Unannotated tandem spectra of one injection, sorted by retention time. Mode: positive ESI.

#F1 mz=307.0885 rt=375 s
n|peak_mz|intensity
1|111.0209|25
2|161.0891|25
3|162.9563|25
4|163.0753|100
5|164.0757|52
6|189.1161|26
7|195.0995|27
8|207.1080|28
9|208.8877|27
10|217.0727|29
11|222.8524|26
12|227.1276|31
13|241.1198|29
14|245.1935|29
15|248.1301|29
16|267.2231|25
17|285.9121|25
18|305.2466|28

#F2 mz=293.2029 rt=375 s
n|peak_mz|intensity
1|102.9946|10
2|109.1040|47
3|117.0674|78
4|163.1444|60
5|165.9989|100
6|195.1078|62
7|219.2128|81
8|237.1494|95
9|241.1075|71
10|246.1807|45
11|250.8495|52
12|264.0991|21
13|277.1824|67
14|277.2156|62
15|291.1886|71

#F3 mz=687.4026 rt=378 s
n|peak_mz|intensity
1|159.8286|77
2|267.1581|64
3|271.1483|68
4|335.2029|62
5|359.2510|61
6|361.2305|61
7|365.1373|60
8|396.2488|62
9|401.1928|70
10|461.2691|60
11|498.3107|60
12|499.3171|62
13|567.3408|69
14|598.3113|68
15|660.3360|74
16|683.4148|97
17|684.4164|70
18|685.4047|100

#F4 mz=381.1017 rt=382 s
n|peak_mz|intensity
1|134.0752|58
2|160.9905|79
3|181.1116|45
4|202.9754|87
5|227.0584|66
6|247.2153|60
7|262.2359|94
8|264.1733|60
9|279.9095|68
10|315.1631|94
11|325.2026|55
12|326.1508|100
13|339.2194|85
14|356.2089|96
15|363.2492|68
16|367.2279|85
17|379.1314|79
18|379.2438|87

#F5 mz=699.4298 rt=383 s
n|peak_mz|intensity
1|125.1197|41
2|163.0764|66
3|279.0510|61
4|293.1514|56
5|341.1687|42
6|345.1617|48
7|420.2666|44
8|447.3163|43
9|476.6946|42
10|485.3070|54
11|491.3503|58
12|519.2615|64
13|528.2347|47
14|626.3926|62
15|686.3904|58
16|695.4149|41
17|696.4159|56
18|697.4300|100

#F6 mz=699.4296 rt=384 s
n|peak_mz|intensity
1|145.1545|60
2|200.1214|57
3|212.1624|61
4|241.1041|53
5|277.1888|60
6|338.0948|52
7|365.1353|100
8|393.2074|59
9|408.2716|69
10|409.2857|52
11|467.3156|53
12|482.1638|54
13|489.3096|54
14|495.3307|60
15|512.3380|70
16|651.9536|66
17|696.3967|69
18|697.4434|89

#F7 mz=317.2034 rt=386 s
n|peak_mz|intensity
1|105.0366|49
2|114.8469|79
3|121.0940|50
4|123.0953|36
5|125.1553|56
6|133.1067|68
7|137.8814|26
8|149.0605|67
9|150.0621|68
10|154.0119|36
11|197.1927|47
12|251.0164|36
13|269.1656|58
14|271.8401|43
15|282.9814|56
16|313.6667|25
17|315.1924|100
18|315.2621|56

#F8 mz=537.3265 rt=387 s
n|peak_mz|intensity
1|108.0917|57
2|116.9080|55
3|193.1222|53
4|215.1064|52
5|224.1407|53
6|237.1646|57
7|288.0969|60
8|348.2117|66
9|358.1838|60
10|418.3104|58
11|451.2017|55
12|480.2690|76
13|483.6729|57
14|505.3459|53
15|507.7694|55
16|519.2872|64
17|520.3145|52
18|535.3237|100

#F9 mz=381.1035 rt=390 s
n|peak_mz|intensity
1|106.0385|40
2|181.0045|100
3|193.0946|63
4|243.1421|51
5|243.9839|46
6|259.8338|28
7|261.1090|56
8|269.0971|75
9|281.1663|44
10|285.2493|72
11|310.0360|49
12|311.0497|53
13|328.0515|60
14|351.2975|53
15|365.1485|37
16|378.7092|49
17|379.1499|53
18|379.2240|65

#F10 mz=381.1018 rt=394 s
n|peak_mz|intensity
1|106.0345|41
2|152.1994|49
3|163.0122|65
4|175.1456|71
5|185.0923|57
6|213.1145|37
7|229.9861|44
8|259.1606|84
9|264.0376|100
10|273.1479|40
11|277.1559|49
12|309.2202|51
13|320.7317|49
14|326.1870|63
15|337.1844|53
16|365.1410|37
17|379.1394|63
18|379.2480|94

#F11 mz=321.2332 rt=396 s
n|peak_mz|intensity
1|97.0985|38
2|107.0865|100
3|107.9636|62
4|121.1007|80
5|175.1457|56
6|185.1303|66
7|199.1234|80
8|207.1024|70
9|241.1230|88
10|253.0389|60
11|263.2363|96
12|264.8793|68
13|289.3113|74
14|299.9081|70
15|301.8899|54
16|317.7163|52
17|319.2195|86

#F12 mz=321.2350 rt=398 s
n|peak_mz|intensity
1|135.0750|65
2|135.9485|66
3|167.0880|66
4|188.0091|47
5|222.1903|66
6|227.1965|47
7|233.2180|57
8|237.1003|53
9|253.1401|52
10|262.1361|87
11|281.2598|61
12|282.9146|63
13|283.0987|59
14|286.0399|49
15|296.1763|63
16|305.1213|52
17|311.1516|59
18|319.2225|100

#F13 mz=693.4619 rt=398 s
n|peak_mz|intensity
1|105.0713|18
2|147.1083|18
3|156.0764|23
4|181.1090|18
5|294.1451|21
6|319.3252|18
7|345.1693|21
8|352.1562|19
9|353.1280|18
10|387.9133|20
11|394.3333|19
12|395.2468|19
13|421.2671|20
14|509.2553|18
15|627.4095|21
16|635.3715|18
17|691.4373|45
18|693.4716|100

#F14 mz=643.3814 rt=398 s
n|peak_mz|intensity
1|203.1371|35
2|219.1450|41
3|223.1318|35
4|249.1123|35
5|363.2494|46
6|365.1397|100
7|426.3109|42
8|437.2623|51
9|440.2307|40
10|443.3851|47
11|467.2772|45
12|605.4009|45
13|622.3596|37
14|625.4219|37
15|626.4278|35
16|627.4095|43
17|640.4323|46
18|640.8820|49

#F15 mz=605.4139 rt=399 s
n|peak_mz|intensity
1|109.1040|97
2|123.0822|72
3|143.1069|76
4|153.0847|74
5|220.8781|74
6|261.1222|86
7|335.1738|81
8|367.2436|100
9|379.2675|76
10|415.2877|81
11|439.2376|72
12|445.2523|72
13|457.2299|98
14|462.2957|78
15|465.2017|76
16|569.3622|71
17|597.1873|72
18|602.7059|71

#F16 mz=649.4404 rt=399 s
n|peak_mz|intensity
1|106.0816|19
2|135.1283|24
3|202.8112|21
4|231.9524|24
5|235.2041|30
6|305.1389|20
7|353.1693|22
8|365.1333|33
9|389.2201|20
10|421.2592|21
11|463.2676|22
12|464.2706|24
13|472.3595|21
14|584.2617|23
15|588.9860|19
16|629.4132|21
17|647.3880|20
18|649.4437|100

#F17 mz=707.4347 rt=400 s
n|peak_mz|intensity
1|98.1013|13
2|151.9761|15
3|195.1079|14
4|208.1951|13
5|229.1509|15
6|243.0989|11
7|292.1688|16
8|295.1293|12
9|353.1768|12
10|363.2496|12
11|365.1371|100
12|366.1362|41
13|367.1384|12
14|383.1575|12
15|383.2081|15
16|393.3185|13
17|508.2724|12
18|705.4584|16

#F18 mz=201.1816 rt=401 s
n|peak_mz|intensity
1|131.1097|31
2|133.0563|12
3|135.0542|24
4|163.1469|17
5|169.0983|24
6|179.1137|28
7|182.9620|12
8|188.9820|17
9|197.8839|12
10|201.1855|100

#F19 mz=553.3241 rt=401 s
n|peak_mz|intensity
1|113.0983|48
2|122.9740|46
3|165.0924|51
4|184.1080|49
5|203.1429|47
6|229.1448|47
7|291.1931|55
8|327.6662|51
9|333.2489|46
10|363.2457|46
11|365.2172|54
12|435.1965|55
13|446.0884|46
14|459.2621|52
15|459.7784|68
16|510.3250|47
17|542.2610|55
18|551.3472|100

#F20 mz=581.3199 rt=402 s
n|peak_mz|intensity
1|111.0816|41
2|125.0984|52
3|199.0868|46
4|265.1092|54
5|266.2674|50
6|300.1010|59
7|319.3537|39
8|323.2030|38
9|337.1077|44
10|353.2365|55
11|362.2297|40
12|366.1381|43
13|393.2255|38
14|435.3292|45
15|501.1937|58
16|563.3699|40
17|579.3030|100
18|579.3475|64

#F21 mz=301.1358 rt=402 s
n|peak_mz|intensity
1|95.0869|17
2|125.0953|18
3|146.0745|14
4|177.1550|17
5|179.0870|15
6|197.1286|11
7|227.1185|11
8|229.0212|10
9|241.2743|17
10|245.2291|5
11|261.1509|11
12|265.2648|14
13|288.1544|3
14|301.1392|100

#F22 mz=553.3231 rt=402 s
n|peak_mz|intensity
1|149.0945|58
2|187.0742|62
3|201.0434|62
4|201.1280|74
5|201.1647|58
6|228.1996|56
7|254.2243|60
8|272.1783|75
9|282.9146|59
10|325.2243|59
11|383.2352|74
12|395.2429|67
13|448.0999|77
14|506.1743|62
15|513.3012|60
16|529.0038|60
17|539.3058|88
18|551.3581|100

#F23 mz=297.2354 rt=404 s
n|peak_mz|intensity
1|78.9371|40
2|113.0983|39
3|118.0667|36
4|123.1175|38
5|125.1043|50
6|151.1430|38
7|153.0872|37
8|153.1192|40
9|169.1221|100
10|177.1189|41
11|179.1484|45
12|182.1204|40
13|209.9507|36
14|226.9537|42
15|251.1618|76
16|251.2281|36
17|279.2315|81
18|297.2388|44

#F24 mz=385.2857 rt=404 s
n|peak_mz|intensity
1|97.0632|98
2|118.8509|93
3|162.1190|100
4|164.0737|100
5|193.1528|96
6|227.1667|71
7|245.0548|80
8|265.0251|89
9|274.2808|89
10|293.2347|80
11|318.9166|76
12|339.2308|87
13|342.1072|84
14|345.2731|91
15|355.2446|69
16|367.2933|80
17|368.2437|89
18|383.2393|69

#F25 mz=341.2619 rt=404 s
n|peak_mz|intensity
1|105.0328|40
2|162.9589|27
3|163.0742|37
4|164.0737|22
5|171.0997|21
6|218.0975|13
7|262.2298|15
8|270.7782|13
9|299.0539|16
10|301.1434|21
11|302.0940|26
12|305.1668|23
13|319.1832|16
14|321.2353|19
15|323.1747|15
16|339.1580|14
17|339.1868|30
18|341.2647|100

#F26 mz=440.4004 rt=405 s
n|peak_mz|intensity
1|97.1024|68
2|109.1061|88
3|141.0665|58
4|157.0976|57
5|183.1209|84
6|197.0505|60
7|213.1197|53
8|228.2208|62
9|276.2489|55
10|283.2574|61
11|309.1853|53
12|340.3233|100
13|373.2217|56
14|383.2471|53
15|407.3116|60
16|429.2710|52
17|430.9304|58
18|438.2246|69

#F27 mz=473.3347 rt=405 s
n|peak_mz|intensity
1|127.0306|19
2|187.9465|17
3|194.8800|23
4|207.1081|23
5|207.1854|24
6|259.2088|16
7|312.1286|25
8|319.1547|23
9|408.3405|17
10|418.0910|16
11|418.6691|22
12|434.2379|19
13|454.3617|16
14|455.3391|19
15|471.1666|16
16|471.2659|17
17|471.3081|19
18|473.3394|100

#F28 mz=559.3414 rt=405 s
n|peak_mz|intensity
1|99.0578|66
2|105.0673|66
3|133.0999|61
4|151.1087|62
5|167.0675|65
6|191.0996|57
7|277.1064|65
8|278.1244|66
9|317.2694|58
10|375.2663|61
11|397.2235|57
12|398.2338|62
13|415.2386|87
14|468.1814|62
15|473.2900|84
16|482.3379|100
17|495.2277|61
18|541.3369|84

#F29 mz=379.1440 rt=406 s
n|peak_mz|intensity
1|173.1313|9
2|199.0617|9
3|225.1255|10
4|243.1363|7
5|249.1598|12
6|287.2298|7
7|290.1754|9
8|299.9014|9
9|314.8458|8
10|317.1845|10
11|319.2296|9
12|334.1982|8
13|337.2433|12
14|339.1613|8
15|363.3076|10
16|376.3508|9
17|377.2716|7
18|379.1485|100

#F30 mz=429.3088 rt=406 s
n|peak_mz|intensity
1|145.0972|56
2|155.1058|68
3|163.1471|73
4|165.0721|53
5|193.1031|48
6|219.1718|43
7|226.9526|64
8|319.2297|95
9|320.2272|100
10|335.1976|69
11|357.2433|52
12|363.8305|51
13|377.3902|49
14|393.3463|46
15|394.2232|46
16|396.7683|54
17|402.0587|46
18|427.2571|47

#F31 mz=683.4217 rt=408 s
n|peak_mz|intensity
1|149.0873|45
2|170.0989|41
3|178.8396|43
4|193.1335|41
5|199.0954|49
6|230.1110|46
7|347.1656|46
8|385.2096|42
9|419.2844|42
10|440.2812|45
11|491.3112|42
12|497.5204|42
13|533.3346|44
14|653.1088|48
15|678.3120|44
16|680.4310|62
17|680.8752|48
18|681.4263|100

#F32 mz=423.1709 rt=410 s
n|peak_mz|intensity
1|105.0346|13
2|177.1161|10
3|189.2420|11
4|239.1459|10
5|249.2695|9
6|269.1299|9
7|280.1194|7
8|312.2515|12
9|346.8465|8
10|355.2707|4
11|375.3240|7
12|389.2709|8
13|393.1564|11
14|403.2644|12
15|420.2907|8
16|421.2386|10
17|421.2835|6
18|423.1772|100

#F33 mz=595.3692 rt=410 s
n|peak_mz|intensity
1|99.0399|53
2|116.0618|58
3|155.0710|87
4|169.0827|52
5|200.0963|63
6|249.1502|54
7|301.2193|54
8|305.0694|58
9|347.1692|100
10|365.0803|57
11|497.3204|54
12|522.3962|54
13|523.2882|58
14|526.3386|70
15|563.8522|55
16|572.8058|52
17|593.3496|58
18|593.8116|60

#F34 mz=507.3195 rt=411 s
n|peak_mz|intensity
1|143.1069|83
2|144.0800|89
3|145.0995|81
4|155.0699|95
5|160.9578|75
6|215.1125|73
7|241.1539|75
8|253.8850|75
9|333.1908|73
10|377.2005|68
11|398.2601|81
12|416.8019|76
13|421.2248|78
14|445.7984|70
15|475.2990|90
16|491.2890|78
17|505.3142|83
18|505.3666|100

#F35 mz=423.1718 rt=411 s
n|peak_mz|intensity
1|112.9967|9
2|196.9750|7
3|219.1333|10
4|219.1775|8
5|220.9402|12
6|225.1104|9
7|230.8019|9
8|239.1552|7
9|274.0863|11
10|301.1502|7
11|348.7806|7
12|371.2057|10
13|375.1660|7
14|420.1814|7
15|420.2910|16
16|421.2485|7
17|421.2981|9
18|423.1768|100

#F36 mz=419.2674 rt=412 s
n|peak_mz|intensity
1|89.9698|72
2|159.1172|52
3|163.0783|57
4|172.1061|42
5|183.0778|43
6|229.1629|60
7|276.1529|72
8|296.0258|52
9|304.2217|46
10|306.9425|42
11|325.1957|46
12|353.2067|43
13|393.2039|49
14|395.7260|43
15|400.7225|63
16|401.2845|53
17|417.2603|100
18|417.3506|43

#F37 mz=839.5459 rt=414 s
n|peak_mz|intensity
1|119.0853|69
2|128.9512|74
3|185.1139|68
4|189.1462|69
5|223.1645|71
6|236.1420|65
7|243.1049|65
8|271.0925|66
9|275.2077|66
10|397.1525|71
11|400.1927|66
12|432.8204|89
13|443.2091|74
14|499.0261|71
15|760.4677|69
16|804.5007|73
17|836.4890|100
18|836.5367|92

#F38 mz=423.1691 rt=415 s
n|peak_mz|intensity
1|171.0580|19
2|177.9967|16
3|235.1247|18
4|264.2867|20
5|279.2607|15
6|291.2169|18
7|293.2550|25
8|295.2249|22
9|299.1570|16
10|301.1432|19
11|329.7049|20
12|344.4118|18
13|357.1978|19
14|407.2873|18
15|414.2336|17
16|421.2477|34
17|421.2914|41
18|423.1747|100

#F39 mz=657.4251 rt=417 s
n|peak_mz|intensity
1|95.0831|47
2|108.0174|49
3|149.0581|59
4|175.0719|54
5|192.1445|45
6|194.9772|46
7|227.1816|53
8|254.2117|57
9|263.0393|52
10|348.3198|53
11|351.2472|67
12|451.3289|53
13|519.8336|46
14|543.3368|49
15|595.4521|50
16|639.4280|100
17|641.5056|46
18|655.4224|86

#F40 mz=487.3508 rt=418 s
n|peak_mz|intensity
1|102.0897|78
2|142.0588|72
3|164.0329|66
4|295.2113|83
5|327.0684|77
6|356.3333|83
7|376.2134|72
8|420.2263|77
9|447.1442|77
10|451.0204|84
11|453.2961|89
12|453.8018|77
13|455.2700|69
14|461.1537|64
15|464.4722|67
16|472.3162|70
17|474.4815|72
18|485.3289|100

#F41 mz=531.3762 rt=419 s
n|peak_mz|intensity
1|129.0711|5
2|147.1180|5
3|209.7689|5
4|235.1491|5
5|243.0771|6
6|245.1855|5
7|282.2455|6
8|399.2456|6
9|413.3065|5
10|470.3327|5
11|493.3336|5
12|495.2762|6
13|506.7119|7
14|510.3564|5
15|524.2583|5
16|527.1287|5
17|529.3486|13
18|531.3837|100

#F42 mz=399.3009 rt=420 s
n|peak_mz|intensity
1|97.0769|61
2|137.0950|50
3|149.1115|36
4|160.9073|35
5|219.2099|36
6|228.1005|46
7|255.2345|58
8|261.1028|70
9|333.8014|43
10|359.2018|51
11|361.3023|59
12|363.3177|51
13|365.2209|45
14|379.3139|47
15|381.2818|70
16|397.1882|31
17|397.2398|27
18|397.2958|100

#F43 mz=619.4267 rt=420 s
n|peak_mz|intensity
1|119.0853|88
2|146.8236|88
3|199.1430|69
4|225.1103|78
5|249.1501|81
6|391.2448|93
7|397.7199|86
8|407.1226|79
9|407.2632|74
10|409.0566|88
11|435.2338|100
12|450.6949|79
13|471.3303|72
14|493.8332|72
15|557.5696|74
16|565.6400|69
17|581.7049|74
18|615.6153|78

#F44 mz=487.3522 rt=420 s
n|peak_mz|intensity
1|131.0891|4
2|151.1992|4
3|163.0681|4
4|203.0351|4
5|215.1329|4
6|252.1689|4
7|324.2165|4
8|331.3513|4
9|339.2526|4
10|389.7384|4
11|408.6743|5
12|412.6795|4
13|426.3357|6
14|431.3311|4
15|453.2910|4
16|453.7812|7
17|485.3255|7
18|487.3593|100

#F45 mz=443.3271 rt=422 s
n|peak_mz|intensity
1|85.8939|5
2|133.0815|5
3|144.0082|6
4|187.1096|5
5|331.1411|4
6|340.7095|6
7|341.7021|5
8|345.2544|4
9|379.0580|4
10|383.0988|6
11|407.3114|5
12|409.2538|4
13|424.3653|4
14|425.3334|4
15|426.3342|7
16|436.7382|4
17|441.3525|5
18|443.3333|100

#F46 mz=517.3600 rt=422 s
n|peak_mz|intensity
1|179.1829|69
2|197.1342|63
3|226.9626|86
4|232.1342|84
5|245.1419|67
6|267.1678|78
7|318.2023|63
8|320.6889|69
9|350.7458|64
10|351.2156|69
11|373.2369|77
12|401.2285|69
13|425.2555|64
14|459.3217|75
15|489.5213|92
16|507.4962|75
17|515.3725|100
18|515.7844|81

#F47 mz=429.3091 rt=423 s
n|peak_mz|intensity
1|123.0798|46
2|145.0946|44
3|183.1342|48
4|226.9564|44
5|267.1774|48
6|275.2735|52
7|283.7151|44
8|293.7799|45
9|297.0400|67
10|307.1549|56
11|311.2989|45
12|329.1844|58
13|386.1667|49
14|402.7168|65
15|409.3381|54
16|411.2370|61
17|411.3500|44
18|427.1536|100

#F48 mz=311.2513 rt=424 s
n|peak_mz|intensity
1|117.9411|8
2|166.8847|6
3|174.7927|7
4|178.0072|8
5|183.0372|11
6|184.8241|4
7|197.1396|9
8|208.2006|7
9|219.2038|8
10|283.1656|9
11|294.2542|9
12|308.3001|6
13|309.1290|6
14|311.2555|100

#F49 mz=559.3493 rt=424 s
n|peak_mz|intensity
1|187.1470|59
2|204.1169|69
3|222.1605|53
4|263.1039|64
5|267.1611|56
6|273.1313|56
7|331.2170|54
8|337.1915|60
9|384.1200|56
10|425.8998|49
11|440.3140|49
12|467.2812|53
13|486.3863|60
14|505.7979|64
15|529.3195|58
16|530.8592|54
17|552.8513|58
18|557.3248|100

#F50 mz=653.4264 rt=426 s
n|peak_mz|intensity
1|134.0706|62
2|197.1314|64
3|215.1329|62
4|218.1620|54
5|223.1348|67
6|271.1778|52
7|283.2093|54
8|291.2440|53
9|325.1973|75
10|357.2279|58
11|365.1356|100
12|375.1967|53
13|441.2629|55
14|465.2974|59
15|626.2985|51
16|637.4102|56
17|650.4697|55
18|651.3767|80

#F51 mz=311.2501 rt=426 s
n|peak_mz|intensity
1|135.1167|34
2|151.0695|36
3|157.1524|32
4|161.1321|18
5|167.1420|40
6|197.1510|39
7|222.1607|31
8|232.7988|47
9|265.2556|27
10|267.2459|59
11|294.2032|46
12|306.2001|24
13|309.1222|24
14|309.1712|28
15|309.2018|100

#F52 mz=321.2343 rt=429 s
n|peak_mz|intensity
1|145.0842|21
2|159.0668|18
3|165.1715|12
4|191.0918|8
5|201.1441|13
6|240.0268|6
7|275.1744|14
8|304.2267|10
9|305.2393|8
10|321.2387|100

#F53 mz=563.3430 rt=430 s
n|peak_mz|intensity
1|105.0325|36
2|189.1132|36
3|261.1122|55
4|275.1019|40
5|325.1974|61
6|361.2604|42
7|362.9458|40
8|365.1484|36
9|375.2466|62
10|383.3300|37
11|384.3268|41
12|385.1822|41
13|402.0899|42
14|424.9926|41
15|495.3517|47
16|524.0984|36
17|561.3587|100
18|561.7976|42

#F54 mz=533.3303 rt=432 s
n|peak_mz|intensity
1|95.0869|5
2|175.1219|6
3|177.1585|6
4|191.1800|7
5|219.1362|5
6|230.9984|6
7|342.1953|7
8|347.8555|7
9|354.1124|5
10|417.6880|6
11|418.0257|7
12|490.3099|6
13|491.2844|5
14|497.4001|5
15|530.3460|5
16|530.5477|6
17|531.2951|6
18|531.3855|100

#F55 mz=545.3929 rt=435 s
n|peak_mz|intensity
1|183.0857|29
2|205.1875|23
3|245.1542|22
4|313.2016|32
5|371.2092|28
6|386.1862|28
7|387.2469|23
8|411.3217|32
9|414.3183|26
10|427.3057|28
11|428.7634|24
12|471.1269|31
13|484.3691|24
14|511.3907|26
15|523.3650|24
16|527.3431|24
17|543.3223|41
18|545.3998|100

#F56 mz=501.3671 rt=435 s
n|peak_mz|intensity
1|149.0628|16
2|151.1134|14
3|189.1214|15
4|245.1456|20
5|246.1243|15
6|246.1462|16
7|301.2190|15
8|315.2727|21
9|337.0453|17
10|390.7368|18
11|430.4590|16
12|433.2882|15
13|463.2885|15
14|469.2883|16
15|485.3552|15
16|498.9635|16
17|499.3755|19
18|501.3743|100

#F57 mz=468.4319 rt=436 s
n|peak_mz|intensity
1|134.0176|30
2|144.0918|28
3|179.0683|31
4|179.1428|27
5|199.1457|28
6|203.1541|35
7|285.0947|30
8|304.2076|35
9|311.2912|29
10|316.9891|30
11|324.2056|37
12|368.3446|33
13|396.1256|26
14|399.2375|27
15|449.3097|25
16|465.3257|30
17|466.8125|37
18|468.4328|100

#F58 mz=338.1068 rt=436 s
n|peak_mz|intensity
1|207.1394|69
2|227.8449|100
3|275.2736|83
4|277.2254|70
5|292.8902|98
6|322.2697|35
7|338.1078|83

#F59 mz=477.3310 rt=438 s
n|peak_mz|intensity
1|111.0418|28
2|119.0829|37
3|147.1179|33
4|161.0941|38
5|163.1468|31
6|205.0820|26
7|307.2073|25
8|322.1589|46
9|323.1707|25
10|341.8345|25
11|406.8414|26
12|425.3210|41
13|441.2961|26
14|442.2583|31
15|445.2771|33
16|449.1705|25
17|457.2721|27
18|475.3008|100

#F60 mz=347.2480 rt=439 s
n|peak_mz|intensity
1|123.1174|61
2|236.7540|71
3|280.0093|19
4|281.0795|66
5|290.1681|58
6|291.2234|61
7|303.2328|60
8|304.2213|50
9|322.6842|100
10|333.2776|56
11|338.1973|52
12|345.1955|60

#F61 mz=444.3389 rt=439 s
n|peak_mz|intensity
1|142.1654|11
2|165.1153|12
3|187.1422|13
4|217.1517|11
5|221.1826|13
6|225.1609|11
7|264.2412|13
8|265.2549|9
9|288.8710|10
10|348.2637|12
11|375.2196|14
12|378.2715|12
13|382.2576|12
14|424.8407|9
15|425.3229|11
16|437.2496|9
17|437.7492|11
18|444.3368|100

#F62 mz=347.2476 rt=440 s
n|peak_mz|intensity
1|174.1959|51
2|241.1505|71
3|246.7617|48
4|291.1589|36
5|293.2786|68
6|299.1602|64
7|303.2258|62
8|305.2289|46
9|311.2181|54
10|313.6667|68
11|343.2084|100
12|344.6996|62
13|345.2838|46

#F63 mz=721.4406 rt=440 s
n|peak_mz|intensity
1|197.0139|26
2|249.1436|25
3|309.1849|29
4|326.9349|24
5|347.0798|23
6|391.2444|27
7|394.2619|24
8|448.2386|25
9|466.4039|26
10|508.3077|24
11|533.3552|24
12|568.3077|25
13|583.8762|23
14|691.9236|24
15|717.4283|28
16|719.4158|24
17|719.4551|27
18|721.4429|100

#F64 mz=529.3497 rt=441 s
n|peak_mz|intensity
1|122.0640|79
2|135.1189|100
3|156.0937|75
4|159.1171|66
5|191.1853|75
6|199.1203|67
7|200.0849|67
8|241.0980|78
9|249.1845|67
10|259.1492|66
11|361.2377|66
12|411.4671|67
13|426.2161|78
14|450.3523|66
15|471.3602|75
16|510.3875|70
17|527.3100|70
18|527.3377|81

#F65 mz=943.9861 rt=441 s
n|peak_mz|intensity
1|144.1109|46
2|358.9602|39
3|379.0810|45
4|406.0668|39
5|465.7293|37
6|617.3444|54
7|638.3094|41
8|716.9197|39
9|757.4130|39
10|797.8770|42
11|802.0484|42
12|876.0686|37
13|898.5560|40
14|922.7125|37
15|924.6118|46
16|929.5994|55
17|941.6067|44
18|943.9829|100

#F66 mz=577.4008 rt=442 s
n|peak_mz|intensity
1|210.1206|19
2|267.1579|18
3|273.8456|17
4|277.1525|21
5|293.1594|16
6|365.1352|20
7|395.3575|18
8|397.3478|53
9|410.3294|19
10|423.7667|20
11|424.3118|19
12|449.2929|19
13|481.8057|17
14|509.3135|18
15|521.5363|18
16|539.4047|17
17|575.3299|31
18|575.4103|100

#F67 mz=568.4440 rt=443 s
n|peak_mz|intensity
1|102.0855|60
2|132.8679|59
3|136.1132|63
4|187.1094|52
5|206.1979|75
6|265.2515|73
7|280.0725|76
8|281.7906|55
9|283.1520|68
10|305.2149|55
11|311.2953|100
12|339.1826|60
13|394.3527|59
14|437.8032|56
15|457.2377|53
16|467.9137|52
17|565.3621|61
18|566.3563|57

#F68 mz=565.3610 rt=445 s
n|peak_mz|intensity
1|153.1313|23
2|270.2049|23
3|288.1643|26
4|294.9613|26
5|311.2920|21
6|362.9267|22
7|381.2658|48
8|394.0050|22
9|422.2355|26
10|426.1462|21
11|507.3702|25
12|562.3273|26
13|562.3607|25
14|562.4061|34
15|563.0057|25
16|563.2716|23
17|563.3495|44
18|565.3654|100

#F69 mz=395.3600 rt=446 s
n|peak_mz|intensity
1|93.0676|71
2|95.0853|61
3|131.0850|84
4|147.1196|82
5|151.1600|67
6|157.0975|62
7|161.1334|69
8|179.1776|85
9|227.1747|75
10|233.2787|73
11|255.2090|89
12|263.2662|73
13|275.2670|76
14|287.2692|64
15|289.2921|74
16|350.8053|62
17|377.3031|68
18|393.2957|100

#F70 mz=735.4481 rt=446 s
n|peak_mz|intensity
1|163.1112|31
2|227.1335|29
3|257.1426|29
4|283.0183|29
5|310.1938|39
6|311.2533|31
7|465.2700|33
8|549.3471|30
9|549.6457|30
10|676.4412|31
11|693.4273|33
12|728.9609|32
13|732.1941|31
14|732.4506|29
15|733.2393|41
16|733.4417|70
17|733.5358|30
18|735.4584|100

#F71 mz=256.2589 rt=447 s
n|peak_mz|intensity
1|102.0132|78
2|160.9602|67
3|171.9989|78
4|186.0275|55
5|191.1771|57
6|193.9640|69
7|207.8763|37
8|213.8123|45
9|215.0335|67
10|249.9706|100

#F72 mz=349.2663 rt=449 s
n|peak_mz|intensity
1|91.1231|63
2|309.1989|46
3|315.2833|74
4|330.2288|79
5|347.1799|91
6|347.2702|100

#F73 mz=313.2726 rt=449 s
n|peak_mz|intensity
1|106.0323|31
2|135.0495|30
3|139.1158|27
4|143.1043|29
5|149.0603|28
6|150.9178|26
7|167.0544|29
8|193.1553|27
9|237.7381|26
10|253.1938|24
11|268.2683|23
12|271.1677|26
13|277.2551|26
14|289.9985|27
15|293.2899|34
16|295.1836|25
17|311.1514|24
18|311.2576|100

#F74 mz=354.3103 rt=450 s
n|peak_mz|intensity
1|137.0857|88
2|166.1015|50
3|194.0888|82
4|195.0983|85
5|213.1290|57
6|253.2636|50
7|295.2881|65
8|302.0764|73
9|307.1830|100
10|310.1167|63
11|312.6877|77
12|331.2969|62
13|331.8586|55
14|332.3024|70
15|333.3069|65
16|334.1978|83
17|335.2611|62
18|352.2757|53

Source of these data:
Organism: Homo sapiens
Acquired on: maXis
Material: skin swab
Study: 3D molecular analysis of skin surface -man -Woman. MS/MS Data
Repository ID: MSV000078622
